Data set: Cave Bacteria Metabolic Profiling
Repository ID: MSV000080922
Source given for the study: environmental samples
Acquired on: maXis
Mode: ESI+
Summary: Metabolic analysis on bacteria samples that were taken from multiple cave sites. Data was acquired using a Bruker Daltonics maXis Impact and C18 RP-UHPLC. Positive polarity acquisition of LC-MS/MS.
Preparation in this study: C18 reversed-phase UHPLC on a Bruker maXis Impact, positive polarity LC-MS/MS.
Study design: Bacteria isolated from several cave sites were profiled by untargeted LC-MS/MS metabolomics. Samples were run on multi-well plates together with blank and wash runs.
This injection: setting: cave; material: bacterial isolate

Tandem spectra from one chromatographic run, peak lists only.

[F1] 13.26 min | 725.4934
| m/z | rel. int. |
|---|---|
| 725.4912 | 100 |
| 685.4347 | 13 |
| 380.2445 | 13 |
| 679.4633 | 12 |
| 447.2936 | 11 |
| 186.1228 | 10 |
| 117.0905 | 9 |
| 438.2901 | 9 |
| 467.3050 | 9 |
| 505.3334 | 9 |
| 351.2239 | 9 |
| 496.8212 | 8 |
| 621.4107 | 8 |
| 525.3781 | 7 |
| 686.4321 | 7 |
| 583.8864 | 7 |
| 438.7821 | 6 |
| 467.8112 | 6 |
| 525.8492 | 6 |
| 429.2782 | 6 |
| 166.1334 | 5 |
| 331.2047 | 5 |
| 322.2037 | 5 |
| 389.2503 | 5 |
| 496.3215 | 5 |
| 342.2205 | 5 |
| 197.1124 | 5 |
| 641.9238 | 5 |
| 332.2172 | 5 |
| 641.4365 | 5 |
| 612.4066 | 4 |
| 409.2611 | 4 |
| 351.7283 | 4 |
| 622.4204 | 4 |
| 409.7642 | 4 |
| 563.3741 | 4 |

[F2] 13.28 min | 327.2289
| m/z | rel. int. |
|---|---|
| 327.2284 | 100 |
| 215.8860 | 20 |
| 325.2114 | 19 |
| 233.9029 | 18 |
| 192.8758 | 15 |
| 261.8978 | 13 |
| 220.8679 | 11 |
| 243.8845 | 10 |
| 245.8876 | 10 |
| 235.8957 | 9 |
| 228.8998 | 9 |
| 217.8871 | 8 |
| 116.9702 | 8 |
| 102.9696 | 8 |
| 211.0703 | 7 |
| 229.1588 | 7 |
| 162.0113 | 7 |
| 221.1331 | 7 |
| 194.8673 | 7 |
| 202.8611 | 7 |
| 238.8750 | 6 |
| 245.0200 | 6 |
| 186.0615 | 6 |
| 263.1824 | 6 |
| 238.9196 | 6 |
| 233.8609 | 6 |
| 215.1238 | 6 |
| 222.8656 | 6 |
| 168.1404 | 6 |
| 230.8953 | 6 |
| 240.8725 | 6 |
| 158.9894 | 6 |
| 155.0046 | 6 |
| 217.1167 | 6 |
| 131.0833 | 6 |
| 225.8907 | 6 |

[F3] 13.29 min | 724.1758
| m/z | rel. int. |
|---|---|
| 685.4277 | 100 |
| 467.3063 | 82 |
| 447.2912 | 77 |
| 389.2526 | 72 |
| 583.3989 | 64 |
| 409.2674 | 63 |
| 438.7897 | 54 |
| 157.1028 | 47 |
| 679.4741 | 46 |
| 496.3250 | 45 |
| 438.2883 | 45 |
| 467.8157 | 42 |
| 409.7669 | 41 |
| 525.8556 | 40 |
| 622.4185 | 37 |
| 524.3406 | 36 |
| 554.8746 | 35 |
| 380.2438 | 35 |
| 380.7448 | 34 |
| 612.4121 | 34 |
| 669.4376 | 33 |
| 313.1963 | 32 |
| 525.3498 | 31 |
| 302.2064 | 31 |
| 553.3590 | 31 |
| 554.3666 | 31 |
| 686.4489 | 30 |
| 233.1745 | 30 |
| 327.2313 | 29 |
| 371.2420 | 28 |
| 623.4098 | 27 |
| 708.9162 | 27 |
| 99.0858 | 25 |
| 255.1588 | 25 |
| 555.3717 | 25 |

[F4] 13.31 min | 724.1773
| m/z | rel. int. |
|---|---|
| 496.3319 | 100 |
| 685.4397 | 98 |
| 438.7857 | 94 |
| 380.2427 | 86 |
| 563.3746 | 86 |
| 429.2784 | 82 |
| 496.8313 | 75 |
| 467.3095 | 73 |
| 409.2629 | 72 |
| 679.4598 | 66 |
| 686.4337 | 65 |
| 468.3136 | 63 |
| 466.8009 | 61 |
| 525.3505 | 58 |
| 380.7405 | 57 |
| 447.2887 | 53 |
| 583.3802 | 51 |
| 327.2245 | 48 |
| 409.7688 | 44 |
| 505.3334 | 44 |
| 583.8885 | 44 |
| 400.2601 | 43 |
| 438.2883 | 41 |
| 175.1309 | 40 |
| 117.0904 | 39 |
| 487.3301 | 38 |
| 351.2235 | 38 |
| 467.8221 | 38 |
| 236.1656 | 37 |
| 186.1234 | 37 |
| 373.2386 | 37 |
| 611.4178 | 37 |
| 351.7283 | 36 |
| 157.1261 | 34 |
| 555.3833 | 33 |
| 448.2992 | 31 |

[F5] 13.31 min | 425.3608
| m/z | rel. int. |
|---|---|
| 425.3578 | 100 |
| 185.0092 | 25 |
| 189.0061 | 20 |
| 174.9889 | 17 |
| 158.9938 | 16 |
| 186.9765 | 16 |
| 213.0403 | 15 |
| 184.9798 | 13 |
| 177.0160 | 13 |
| 260.0992 | 11 |
| 199.0008 | 11 |
| 301.1482 | 11 |
| 384.0414 | 11 |
| 160.9884 | 11 |
| 183.9474 | 11 |
| 127.1086 | 10 |
| 167.0102 | 10 |
| 172.9858 | 10 |
| 364.2158 | 10 |
| 145.0169 | 10 |
| 199.0263 | 10 |
| 207.0668 | 10 |
| 230.1199 | 10 |
| 359.1126 | 10 |
| 423.1988 | 10 |
| 161.0130 | 9 |
| 174.9297 | 9 |
| 196.0535 | 9 |
| 359.1880 | 9 |
| 157.0157 | 9 |
| 242.0732 | 9 |
| 275.1073 | 9 |
| 176.9831 | 9 |
| 190.9956 | 9 |
| 209.0883 | 9 |
| 215.1415 | 9 |

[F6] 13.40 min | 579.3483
| m/z | rel. int. |
|---|---|
| 579.3532 | 100 |
| 327.2279 | 32 |
| 343.2147 | 20 |
| 107.0865 | 16 |
| 140.0673 | 16 |
| 255.0748 | 16 |
| 280.9706 | 16 |
| 344.2285 | 16 |
| 90.9746 | 16 |
| 457.1328 | 15 |
| 259.9583 | 14 |
| 315.1606 | 14 |
| 340.2141 | 14 |
| 373.2358 | 14 |
| 437.1938 | 13 |
| 326.1050 | 13 |
| 511.1484 | 12 |
| 307.1978 | 12 |
| 214.0904 | 12 |
| 281.0273 | 12 |
| 284.8131 | 12 |
| 97.0995 | 12 |
| 355.1461 | 12 |
| 513.8708 | 11 |
| 318.0325 | 11 |
| 361.2065 | 11 |
| 369.2406 | 11 |
| 328.2299 | 11 |
| 415.1843 | 11 |
| 116.9681 | 10 |
| 233.0755 | 10 |
| 446.1795 | 10 |
| 218.0847 | 10 |
| 401.1853 | 10 |
| 577.2507 | 10 |
| 301.1346 | 10 |

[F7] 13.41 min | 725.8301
| m/z | rel. int. |
|---|---|
| 725.8307 | 100 |
| 409.2685 | 7 |
| 525.8547 | 7 |
| 496.3294 | 6 |
| 438.2869 | 6 |
| 380.2431 | 5 |
| 467.3020 | 5 |
| 685.4366 | 5 |
| 389.2537 | 5 |
| 438.7921 | 4 |
| 439.2979 | 4 |
| 244.1582 | 4 |
| 497.3399 | 4 |
| 583.3940 | 4 |
| 117.0881 | 4 |
| 409.7664 | 4 |
| 505.3335 | 4 |
| 679.4602 | 3 |
| 467.8090 | 3 |
| 621.4194 | 3 |
| 215.1470 | 3 |
| 313.1962 | 3 |
| 545.3621 | 3 |
| 371.2399 | 3 |
| 640.9207 | 3 |
| 447.2940 | 2 |
| 686.4379 | 2 |
| 380.7371 | 2 |
| 681.4739 | 2 |
| 723.6525 | 2 |
| 157.1054 | 2 |
| 563.3746 | 2 |
| 611.4071 | 2 |
| 233.1748 | 2 |
| 410.2655 | 2 |
| 391.2561 | 2 |

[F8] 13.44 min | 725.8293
| m/z | rel. int. |
|---|---|
| 725.8292 | 100 |
| 685.4333 | 8 |
| 447.2904 | 7 |
| 409.2657 | 6 |
| 438.7874 | 5 |
| 438.2891 | 5 |
| 505.3341 | 5 |
| 496.3265 | 5 |
| 380.2444 | 4 |
| 389.2536 | 4 |
| 467.3071 | 4 |
| 621.4146 | 4 |
| 186.1228 | 4 |
| 117.0908 | 4 |
| 175.1336 | 4 |
| 313.1968 | 3 |
| 496.8369 | 3 |
| 525.3514 | 3 |
| 686.4434 | 3 |
| 583.8984 | 3 |
| 582.3785 | 3 |
| 563.3735 | 3 |
| 554.3705 | 3 |
| 622.4211 | 3 |
| 467.8115 | 3 |
| 315.1824 | 2 |
| 291.2183 | 2 |
| 679.4661 | 2 |
| 575.3840 | 2 |
| 680.4611 | 2 |
| 640.9350 | 2 |
| 641.4295 | 2 |
| 409.7767 | 2 |
| 555.8653 | 2 |
| 410.2570 | 2 |
| 525.8491 | 2 |

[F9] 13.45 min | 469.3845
| m/z | rel. int. |
|---|---|
| 469.3856 | 100 |
| 466.5348 | 30 |
| 301.1341 | 10 |
| 188.9997 | 9 |
| 339.1804 | 9 |
| 177.9898 | 7 |
| 90.9768 | 7 |
| 172.0340 | 7 |
| 301.2122 | 6 |
| 400.2018 | 6 |
| 425.3340 | 6 |
| 140.9574 | 6 |
| 167.0315 | 6 |
| 242.2462 | 6 |
| 341.1779 | 6 |
| 168.0321 | 6 |
| 197.0621 | 6 |
| 147.0057 | 6 |
| 339.2353 | 6 |
| 181.1248 | 6 |
| 239.1100 | 6 |
| 253.2016 | 6 |
| 146.1009 | 5 |
| 331.1528 | 5 |
| 215.0363 | 5 |
| 299.1540 | 5 |
| 358.2135 | 5 |
| 293.2018 | 5 |
| 151.0067 | 5 |
| 140.0689 | 5 |
| 218.0050 | 5 |
| 227.0333 | 5 |
| 254.0595 | 5 |
| 300.2000 | 5 |
| 316.2267 | 5 |
| 199.0426 | 5 |

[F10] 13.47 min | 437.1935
| m/z | rel. int. |
|---|---|
| 437.1927 | 100 |
| 267.1086 | 18 |
| 322.2680 | 14 |
| 158.9960 | 13 |
| 116.9787 | 13 |
| 162.9945 | 12 |
| 435.3221 | 12 |
| 203.0703 | 12 |
| 90.9725 | 11 |
| 255.0662 | 11 |
| 301.2067 | 11 |
| 325.2199 | 11 |
| 393.3207 | 11 |
| 118.9720 | 11 |
| 218.9982 | 11 |
| 228.1580 | 11 |
| 299.1163 | 11 |
| 161.0564 | 11 |
| 176.9869 | 11 |
| 100.1212 | 11 |
| 167.0390 | 11 |
| 176.0674 | 11 |
| 435.1959 | 11 |
| 175.0006 | 10 |
| 268.9438 | 10 |
| 358.2239 | 10 |
| 233.0175 | 10 |
| 364.2042 | 10 |
| 157.0156 | 10 |
| 305.1592 | 10 |
| 173.0602 | 10 |
| 186.9818 | 9 |
| 145.0194 | 9 |
| 209.0881 | 9 |
| 349.1967 | 9 |
| 331.1782 | 9 |

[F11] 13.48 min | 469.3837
| m/z | rel. int. |
|---|---|
| 469.3852 | 100 |
| 466.5298 | 12 |
| 158.9656 | 10 |
| 177.0682 | 7 |
| 467.3376 | 7 |
| 109.1034 | 6 |
| 172.0001 | 6 |
| 177.0470 | 6 |
| 226.2524 | 6 |
| 256.9350 | 6 |
| 201.0179 | 6 |
| 421.2527 | 6 |
| 169.1238 | 6 |
| 181.0526 | 6 |
| 87.9756 | 5 |
| 297.1360 | 5 |
| 302.2070 | 5 |
| 167.0390 | 5 |
| 247.9472 | 5 |
| 283.1703 | 5 |
| 242.0731 | 5 |
| 427.1439 | 5 |
| 256.0182 | 5 |
| 187.0063 | 5 |
| 321.2483 | 5 |
| 143.9276 | 5 |
| 164.0723 | 5 |
| 265.9597 | 5 |
| 226.0999 | 5 |
| 239.0640 | 5 |
| 327.2578 | 5 |
| 335.1583 | 5 |
| 217.0582 | 5 |
| 225.0014 | 5 |
| 315.1814 | 5 |
| 357.8666 | 5 |

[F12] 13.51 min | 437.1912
| m/z | rel. int. |
|---|---|
| 437.1924 | 100 |
| 140.0692 | 21 |
| 435.3371 | 14 |
| 158.9896 | 13 |
| 177.1371 | 12 |
| 127.0481 | 11 |
| 158.9698 | 11 |
| 225.1000 | 10 |
| 197.0847 | 10 |
| 267.1152 | 10 |
| 328.2261 | 9 |
| 255.0556 | 9 |
| 392.1786 | 9 |
| 242.2805 | 9 |
| 268.1167 | 9 |
| 168.0400 | 9 |
| 314.1697 | 9 |
| 163.1063 | 9 |
| 187.0064 | 9 |
| 265.0692 | 9 |
| 271.0671 | 9 |
| 273.1754 | 9 |
| 303.1096 | 9 |
| 205.0382 | 8 |
| 206.1554 | 8 |
| 212.2387 | 8 |
| 314.1133 | 8 |
| 373.2004 | 8 |
| 207.1012 | 8 |
| 248.0006 | 8 |
| 273.0703 | 8 |
| 126.9764 | 8 |
| 256.0534 | 8 |
| 282.9197 | 8 |
| 139.0103 | 8 |
| 176.9996 | 8 |

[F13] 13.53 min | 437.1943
| m/z | rel. int. |
|---|---|
| 437.1926 | 100 |
| 435.3261 | 26 |
| 431.1632 | 12 |
| 181.0153 | 12 |
| 198.9953 | 12 |
| 100.9785 | 11 |
| 285.8729 | 11 |
| 219.1367 | 11 |
| 271.0868 | 11 |
| 327.2205 | 11 |
| 435.1527 | 10 |
| 390.2483 | 10 |
| 345.2517 | 10 |
| 351.0970 | 10 |
| 335.1223 | 10 |
| 409.1994 | 10 |
| 182.0545 | 9 |
| 203.0429 | 9 |
| 301.2069 | 9 |
| 325.0755 | 9 |
| 388.2209 | 9 |
| 140.0693 | 9 |
| 323.2253 | 9 |
| 435.2358 | 9 |
| 304.1234 | 9 |
| 328.2946 | 9 |
| 250.0332 | 9 |
| 325.1221 | 9 |
| 130.9947 | 8 |
| 364.2197 | 8 |
| 393.3329 | 8 |
| 307.1349 | 8 |
| 375.2769 | 8 |
| 144.9813 | 8 |
| 189.0042 | 8 |
| 243.0578 | 8 |

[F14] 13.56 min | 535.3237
| m/z | rel. int. |
|---|---|
| 535.3243 | 100 |
| 401.1372 | 19 |
| 533.2404 | 17 |
| 89.0697 | 17 |
| 301.2081 | 16 |
| 533.4700 | 14 |
| 401.1651 | 13 |
| 90.9726 | 12 |
| 215.0510 | 12 |
| 328.2440 | 12 |
| 184.8976 | 12 |
| 185.0328 | 12 |
| 449.2200 | 11 |
| 72.9589 | 11 |
| 184.0672 | 11 |
| 272.9422 | 11 |
| 408.1826 | 11 |
| 234.9088 | 11 |
| 254.0756 | 11 |
| 487.2739 | 11 |
| 371.2751 | 11 |
| 334.7983 | 11 |
| 440.8378 | 11 |
| 518.1872 | 11 |
| 349.2631 | 11 |
| 146.9191 | 10 |
| 359.2444 | 10 |
| 280.8772 | 10 |
| 329.1991 | 10 |
| 333.1165 | 10 |
| 467.2777 | 10 |
| 190.8972 | 10 |
| 270.1449 | 10 |
| 361.7831 | 10 |
| 302.2175 | 10 |
| 141.0991 | 9 |

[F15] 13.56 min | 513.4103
| m/z | rel. int. |
|---|---|
| 513.4108 | 100 |
| 256.2659 | 19 |
| 283.2731 | 17 |
| 299.1939 | 10 |
| 343.2253 | 10 |
| 274.2668 | 9 |
| 127.1086 | 8 |
| 160.9884 | 8 |
| 331.2471 | 7 |
| 345.2109 | 7 |
| 245.1446 | 7 |
| 301.2137 | 7 |
| 114.0902 | 7 |
| 311.3047 | 7 |
| 329.2385 | 7 |
| 409.2153 | 7 |
| 443.1502 | 7 |
| 317.1996 | 7 |
| 125.1063 | 6 |
| 327.2312 | 6 |
| 370.1614 | 6 |
| 215.0744 | 6 |
| 389.9380 | 6 |
| 234.0565 | 6 |
| 241.0383 | 6 |
| 377.2702 | 6 |
| 483.3548 | 6 |
| 267.2256 | 6 |
| 413.8485 | 6 |
| 451.8105 | 6 |
| 426.7959 | 5 |
| 213.9739 | 5 |
| 215.0278 | 5 |
| 284.2687 | 5 |
| 470.3161 | 5 |
| 186.0725 | 5 |

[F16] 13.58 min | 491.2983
| m/z | rel. int. |
|---|---|
| 491.2944 | 100 |
| 313.1802 | 12 |
| 321.2298 | 12 |
| 430.7379 | 12 |
| 381.7930 | 12 |
| 201.0726 | 11 |
| 101.0683 | 11 |
| 218.0815 | 11 |
| 334.8055 | 11 |
| 213.9884 | 10 |
| 203.1015 | 10 |
| 443.3536 | 10 |
| 483.1273 | 10 |
| 352.2523 | 9 |
| 242.9274 | 9 |
| 303.9486 | 9 |
| 311.1503 | 9 |
| 320.9242 | 9 |
| 290.9429 | 9 |
| 363.7909 | 9 |
| 343.2338 | 9 |
| 322.2477 | 9 |
| 325.1255 | 9 |
| 343.1494 | 9 |
| 172.8850 | 8 |
| 359.1388 | 8 |
| 364.2042 | 8 |
| 375.3190 | 8 |
| 329.2025 | 8 |
| 139.1157 | 8 |
| 358.1676 | 8 |
| 348.1902 | 8 |
| 111.0387 | 8 |
| 174.0159 | 8 |
| 351.2495 | 8 |
| 353.0249 | 8 |

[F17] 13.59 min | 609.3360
| m/z | rel. int. |
|---|---|
| 609.3398 | 100 |
| 327.2293 | 23 |
| 90.9782 | 17 |
| 427.1456 | 15 |
| 89.0603 | 15 |
| 373.2320 | 14 |
| 301.1205 | 12 |
| 300.0763 | 12 |
| 301.2067 | 12 |
| 607.3765 | 11 |
| 606.6076 | 11 |
| 233.0691 | 10 |
| 400.0708 | 10 |
| 148.0028 | 10 |
| 341.1749 | 10 |
| 471.3166 | 10 |
| 607.4609 | 10 |
| 203.0307 | 10 |
| 333.1708 | 10 |
| 389.2238 | 9 |
| 87.0588 | 9 |
| 176.0698 | 9 |
| 430.1647 | 9 |
| 255.0603 | 9 |
| 344.2512 | 9 |
| 439.1448 | 9 |
| 311.1924 | 9 |
| 280.2245 | 8 |
| 485.1392 | 8 |
| 326.2123 | 8 |
| 443.2741 | 8 |
| 190.8971 | 8 |
| 261.1452 | 8 |
| 355.2206 | 8 |
| 425.1497 | 8 |
| 439.2239 | 8 |

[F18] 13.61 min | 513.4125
| m/z | rel. int. |
|---|---|
| 513.4123 | 100 |
| 345.2074 | 19 |
| 283.2626 | 13 |
| 344.2246 | 13 |
| 351.2125 | 10 |
| 116.0712 | 10 |
| 355.2621 | 10 |
| 284.2707 | 9 |
| 165.9440 | 9 |
| 256.2958 | 9 |
| 428.8221 | 9 |
| 236.1321 | 9 |
| 251.0650 | 8 |
| 257.2678 | 8 |
| 343.1865 | 8 |
| 363.1545 | 8 |
| 231.1040 | 7 |
| 199.0009 | 7 |
| 466.2820 | 7 |
| 119.0844 | 7 |
| 236.1688 | 7 |
| 233.0754 | 7 |
| 380.2336 | 7 |
| 158.9648 | 7 |
| 511.4107 | 7 |
| 466.3975 | 6 |
| 472.4094 | 6 |
| 333.9915 | 6 |
| 347.1617 | 6 |
| 327.2485 | 6 |
| 228.2393 | 6 |
| 470.3120 | 6 |
| 174.9962 | 6 |
| 259.1676 | 6 |
| 327.1526 | 6 |
| 469.3943 | 6 |

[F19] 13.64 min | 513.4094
| m/z | rel. int. |
|---|---|
| 513.4122 | 100 |
| 256.2640 | 13 |
| 327.2365 | 13 |
| 119.0821 | 9 |
| 176.0725 | 8 |
| 269.1037 | 8 |
| 511.1525 | 8 |
| 191.0290 | 8 |
| 283.2637 | 8 |
| 345.2307 | 7 |
| 511.5391 | 7 |
| 103.1331 | 7 |
| 284.2737 | 7 |
| 328.2224 | 7 |
| 211.1195 | 7 |
| 402.0932 | 7 |
| 232.0537 | 7 |
| 356.2630 | 7 |
| 213.1228 | 7 |
| 315.1886 | 7 |
| 381.8104 | 7 |
| 302.2115 | 6 |
| 257.2634 | 6 |
| 295.1556 | 6 |
| 239.1133 | 6 |
| 299.1965 | 6 |
| 481.9137 | 6 |
| 207.0010 | 6 |
| 317.0617 | 6 |
| 402.1331 | 6 |
| 85.1077 | 6 |
| 302.1390 | 6 |
| 311.2977 | 6 |
| 345.2035 | 6 |
| 363.1998 | 6 |
| 363.7910 | 6 |

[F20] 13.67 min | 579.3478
| m/z | rel. int. |
|---|---|
| 579.3485 | 100 |
| 343.2237 | 14 |
| 233.0843 | 13 |
| 328.2457 | 13 |
| 170.0609 | 13 |
| 271.2010 | 13 |
| 513.2261 | 13 |
| 330.2203 | 12 |
| 172.9869 | 12 |
| 184.9732 | 12 |
| 373.2292 | 12 |
| 143.9204 | 11 |
| 184.8813 | 11 |
| 342.2515 | 11 |
| 293.2292 | 11 |
| 303.1451 | 11 |
| 507.3113 | 11 |
| 187.0607 | 11 |
| 441.2174 | 11 |
| 232.2171 | 10 |
| 406.1609 | 10 |
| 160.9908 | 10 |
| 225.0789 | 10 |
| 241.8628 | 10 |
| 279.2005 | 10 |
| 361.3004 | 10 |
| 446.3427 | 10 |
| 166.0822 | 10 |
| 188.0325 | 10 |
| 296.0782 | 10 |
| 532.2125 | 10 |
| 577.2977 | 10 |
| 383.2975 | 9 |
| 408.1623 | 9 |
| 215.0568 | 9 |
| 183.1098 | 9 |

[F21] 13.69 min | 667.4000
| m/z | rel. int. |
|---|---|
| 667.4033 | 100 |
| 287.1582 | 18 |
| 255.0569 | 17 |
| 303.1661 | 17 |
| 339.1442 | 17 |
| 327.2209 | 16 |
| 265.0854 | 15 |
| 348.2609 | 15 |
| 341.2133 | 14 |
| 233.0723 | 14 |
| 154.1003 | 14 |
| 350.1479 | 13 |
| 362.2346 | 13 |
| 530.3482 | 12 |
| 532.1854 | 12 |
| 95.0867 | 11 |
| 577.3078 | 11 |
| 429.1658 | 11 |
| 665.5266 | 11 |
| 304.1117 | 11 |
| 269.0549 | 11 |
| 428.1760 | 10 |
| 191.0291 | 10 |
| 335.0276 | 10 |
| 177.1609 | 10 |
| 297.1877 | 10 |
| 345.1852 | 10 |
| 573.4505 | 10 |
| 183.0589 | 10 |
| 345.2553 | 10 |
| 365.1342 | 10 |
| 364.2045 | 10 |
| 395.1800 | 10 |
| 366.1493 | 9 |
| 453.2525 | 9 |
| 283.2681 | 9 |

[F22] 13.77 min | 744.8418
| m/z | rel. int. |
|---|---|
| 744.8404 | 100 |
| 117.0900 | 23 |
| 447.2899 | 21 |
| 331.2073 | 21 |
| 410.2634 | 21 |
| 525.3543 | 21 |
| 137.1091 | 18 |
| 740.2424 | 18 |
| 303.1106 | 17 |
| 438.2920 | 17 |
| 742.5372 | 17 |
| 486.3221 | 16 |
| 466.2942 | 16 |
| 325.2099 | 15 |
| 231.1009 | 15 |
| 467.2991 | 15 |
| 309.1068 | 15 |
| 725.4930 | 15 |
| 524.8463 | 14 |
| 531.2227 | 14 |
| 466.8008 | 14 |
| 99.0779 | 14 |
| 525.8198 | 14 |
| 176.0171 | 13 |
| 255.0619 | 13 |
| 679.4436 | 13 |
| 699.9848 | 13 |
| 563.3763 | 13 |
| 173.1570 | 13 |
| 175.1310 | 13 |
| 332.2137 | 13 |
| 371.7540 | 13 |
| 496.8241 | 13 |
| 292.1750 | 13 |
| 372.9430 | 13 |
| 409.2731 | 13 |

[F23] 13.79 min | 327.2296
| m/z | rel. int. |
|---|---|
| 327.2281 | 100 |
| 215.8895 | 13 |
| 233.8996 | 13 |
| 192.8748 | 12 |
| 243.8832 | 12 |
| 117.9629 | 11 |
| 210.8802 | 9 |
| 228.8973 | 8 |
| 325.2123 | 8 |
| 230.8764 | 8 |
| 202.8652 | 8 |
| 203.8841 | 8 |
| 263.8857 | 7 |
| 115.9649 | 7 |
| 238.8807 | 6 |
| 194.8653 | 6 |
| 239.8823 | 6 |
| 126.9696 | 6 |
| 235.8904 | 5 |
| 90.9782 | 5 |
| 279.0677 | 5 |
| 197.0790 | 5 |
| 223.8668 | 5 |
| 257.8886 | 5 |
| 281.1670 | 5 |
| 184.8867 | 5 |
| 175.8668 | 5 |
| 213.0560 | 5 |
| 93.0470 | 4 |
| 161.1018 | 4 |
| 217.8869 | 4 |
| 116.9699 | 4 |
| 257.1518 | 4 |
| 121.1013 | 4 |
| 225.8819 | 4 |
| 219.9052 | 4 |

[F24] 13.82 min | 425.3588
| m/z | rel. int. |
|---|---|
| 425.3603 | 100 |
| 170.9972 | 14 |
| 199.0324 | 8 |
| 377.1399 | 8 |
| 153.0273 | 8 |
| 203.0279 | 7 |
| 359.2018 | 7 |
| 173.0916 | 7 |
| 385.1953 | 6 |
| 213.0426 | 6 |
| 44.9986 | 6 |
| 174.9923 | 6 |
| 187.0744 | 6 |
| 130.9979 | 6 |
| 386.1985 | 6 |
| 158.9921 | 6 |
| 272.0300 | 6 |
| 273.0900 | 6 |
| 200.9966 | 6 |
| 383.1148 | 6 |
| 115.9641 | 6 |
| 140.1021 | 6 |
| 155.0121 | 5 |
| 227.0335 | 5 |
| 329.2315 | 5 |
| 311.1434 | 5 |
| 360.2171 | 5 |
| 381.2379 | 5 |
| 117.9590 | 5 |
| 145.0121 | 5 |
| 190.0687 | 5 |
| 259.1287 | 5 |
| 116.9723 | 5 |
| 173.0132 | 5 |
| 181.0516 | 5 |
| 300.1383 | 5 |

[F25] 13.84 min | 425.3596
| m/z | rel. int. |
|---|---|
| 425.3586 | 100 |
| 189.0002 | 28 |
| 156.9760 | 21 |
| 173.0107 | 20 |
| 126.9742 | 18 |
| 174.0135 | 18 |
| 339.1553 | 17 |
| 141.0142 | 17 |
| 158.9931 | 16 |
| 195.0624 | 16 |
| 199.0065 | 15 |
| 245.0639 | 14 |
| 423.2396 | 14 |
| 343.1950 | 14 |
| 368.1948 | 14 |
| 154.9858 | 13 |
| 161.9913 | 13 |
| 173.0865 | 13 |
| 227.0380 | 13 |
| 185.0194 | 13 |
| 191.0374 | 13 |
| 377.2628 | 13 |
| 169.0542 | 12 |
| 301.1398 | 12 |
| 261.0716 | 12 |
| 285.1744 | 12 |
| 153.0190 | 12 |
| 184.9599 | 12 |
| 184.9842 | 12 |
| 213.0359 | 12 |
| 314.2136 | 12 |
| 331.1063 | 12 |
| 220.1325 | 12 |
| 257.1616 | 12 |
| 267.1055 | 12 |
| 423.1958 | 12 |

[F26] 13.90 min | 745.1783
| m/z | rel. int. |
|---|---|
| 745.1805 | 100 |
| 389.2520 | 13 |
| 467.8097 | 11 |
| 679.4526 | 10 |
| 447.2948 | 9 |
| 351.2274 | 8 |
| 612.9232 | 8 |
| 505.3346 | 8 |
| 409.2664 | 7 |
| 467.3063 | 7 |
| 640.4240 | 7 |
| 87.0496 | 5 |
| 563.3790 | 5 |
| 313.2020 | 5 |
| 99.1195 | 5 |
| 175.1363 | 5 |
| 215.1422 | 5 |
| 390.2520 | 5 |
| 343.2233 | 5 |
| 487.3267 | 5 |
| 408.7612 | 5 |
| 314.0816 | 5 |
| 373.2307 | 5 |
| 438.2855 | 5 |
| 262.0359 | 5 |
| 299.1681 | 5 |
| 374.2456 | 5 |
| 711.2527 | 4 |
| 445.1921 | 4 |
| 497.8439 | 4 |
| 497.3282 | 4 |
| 195.0057 | 4 |
| 743.0641 | 4 |
| 226.9528 | 4 |
| 342.2167 | 4 |

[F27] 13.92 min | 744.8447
| m/z | rel. int. |
|---|---|
| 744.8425 | 100 |
| 447.2906 | 25 |
| 554.3683 | 14 |
| 525.3484 | 13 |
| 583.3840 | 11 |
| 194.9985 | 11 |
| 468.3050 | 11 |
| 467.3107 | 10 |
| 737.4955 | 10 |
| 157.1054 | 9 |
| 380.2459 | 9 |
| 305.8681 | 8 |
| 680.4597 | 8 |
| 525.8514 | 8 |
| 496.3261 | 8 |
| 738.5027 | 8 |
| 496.8225 | 7 |
| 563.3763 | 7 |
| 679.4623 | 7 |
| 438.3580 | 7 |
| 186.1236 | 7 |
| 438.7940 | 7 |
| 346.2384 | 6 |
| 495.8234 | 6 |
| 206.1326 | 6 |
| 351.2235 | 6 |
| 115.0732 | 6 |
| 228.8161 | 6 |
| 663.4368 | 6 |
| 497.3349 | 6 |

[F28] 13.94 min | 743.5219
| m/z | rel. int. |
|---|---|
| 496.3260 | 100 |
| 467.3092 | 98 |
| 117.0912 | 75 |
| 380.7479 | 73 |
| 186.1232 | 60 |
| 737.5095 | 53 |
| 525.3499 | 52 |
| 563.3705 | 52 |
| 438.7920 | 50 |
| 525.8417 | 49 |
| 438.2912 | 47 |
| 322.1987 | 47 |
| 554.3610 | 47 |
| 467.8015 | 46 |
| 342.2259 | 44 |
| 583.8837 | 42 |
| 505.3337 | 42 |
| 621.4180 | 41 |
| 679.4574 | 41 |
| 409.2639 | 41 |
| 373.2310 | 40 |
| 681.5801 | 40 |
| 313.1985 | 39 |
| 738.5179 | 37 |
| 643.4400 | 35 |
| 698.4767 | 35 |
| 447.2907 | 34 |
| 487.4538 | 34 |
| 612.4083 | 33 |
| 99.0819 | 32 |
| 468.2947 | 32 |
| 439.2949 | 32 |
| 632.4307 | 30 |

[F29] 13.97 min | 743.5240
| m/z | rel. int. |
|---|---|
| 438.2848 | 100 |
| 583.8987 | 90 |
| 409.2656 | 81 |
| 313.2012 | 59 |
| 583.3745 | 57 |
| 496.3343 | 56 |
| 186.1299 | 48 |
| 447.2911 | 46 |
| 563.3754 | 46 |
| 429.2806 | 45 |
| 380.2487 | 45 |
| 496.8311 | 45 |
| 554.8671 | 45 |
| 554.3849 | 44 |
| 390.2492 | 39 |
| 157.1285 | 38 |
| 526.3559 | 38 |
| 621.4163 | 38 |
| 331.2101 | 37 |
| 525.3478 | 37 |
| 437.1960 | 35 |
| 87.0459 | 34 |
| 738.5097 | 34 |
| 525.8488 | 32 |
| 737.5090 | 31 |
| 244.1776 | 31 |
| 679.4590 | 31 |
| 159.0873 | 30 |
| 99.0807 | 30 |
| 322.7179 | 30 |
| 293.6821 | 29 |
| 438.7854 | 28 |
| 301.1679 | 28 |
| 680.4711 | 28 |
| 609.6370 | 27 |
| 733.6645 | 27 |

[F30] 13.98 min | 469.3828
| m/z | rel. int. |
|---|---|
| 469.3853 | 100 |
| 332.0289 | 10 |
| 466.5259 | 8 |
| 425.3301 | 7 |
| 318.2130 | 7 |
| 210.0637 | 7 |
| 467.5345 | 6 |
| 161.1119 | 6 |
| 95.0866 | 6 |
| 317.2032 | 6 |
| 262.9696 | 6 |
| 408.8252 | 6 |
| 90.9782 | 6 |
| 158.9644 | 6 |
| 86.0989 | 6 |
| 248.9028 | 6 |
| 385.0937 | 6 |
| 422.2407 | 6 |
| 376.2630 | 6 |
| 189.0533 | 5 |
| 208.0232 | 5 |
| 371.1984 | 5 |
| 467.4709 | 5 |
| 341.1455 | 5 |
| 351.2234 | 5 |
| 168.0366 | 5 |
| 173.0183 | 5 |
| 227.0335 | 5 |
| 327.2507 | 5 |
| 174.0133 | 5 |
| 233.0721 | 5 |
| 181.9444 | 5 |
| 255.9547 | 5 |
| 313.2084 | 5 |
| 217.0494 | 5 |
| 296.3314 | 5 |
